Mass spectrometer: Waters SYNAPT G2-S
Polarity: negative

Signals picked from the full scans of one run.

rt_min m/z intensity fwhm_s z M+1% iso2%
6.58 339.055 2.9e2 11 - - -
6.59 225.149 4.9e3 4 - - -
6.59 364.998 3.8e3 12 1 17 -
6.59 497.077 2.8e3 31 - - -
6.59 285.040 1.6e3 16 - - -
6.59 455.190 1.2e3 6 - - -
6.59 213.022 1.0e3 9 - - -
6.59 451.160 9.0e2 10 - - -
6.59 362.164 8.5e2 18 - - -
6.59 507.151 7.8e2 11 - - -
6.59 403.198 6.8e2 9 - - -
6.59 308.150 4.2e2 7 - - -
6.59 314.052 4.0e2 8 - - -
6.59 573.129 3.5e2 23 - - -
6.62 183.139 4.3e3 4 - - -
6.62 199.134 2.8e3 4 - - -
6.62 365.233 2.6e3 6 - - -
6.62 425.182 2.4e3 7 - - -
6.62 193.035 1.7e3 5 - - -
6.62 162.023 1.7e3 6 - - -
6.62 283.118 1.5e3 18 - - -
6.62 367.049 1.5e3 12 1 18 -
6.62 266.140 1.3e3 9 - - -
6.62 288.090 1.3e3 5 - - -
6.62 460.256 5.4e2 8 - - -
6.62 383.045 5.4e2 9 - - -
6.62 315.051 3.7e2 11 - - -
6.64 225.113 2.1e3 5 - - -
6.64 346.169 2.0e3 6 - - -
6.64 269.139 2.0e3 5 - - -
6.64 406.193 1.9e3 5 - - -
6.64 365.034 1.3e3 8 - - -
6.64 269.175 1.1e3 5 - - -
6.64 413.182 8.8e2 18 - - -
6.64 423.204 8.4e2 7 - - -
6.64 251.130 8.3e2 8 - - -
6.64 314.107 7.2e2 6 - - -
6.64 388.182 7.0e2 6 - - -
6.64 459.224 6.5e2 12 - - -
6.64 283.192 5.9e2 11 - - -
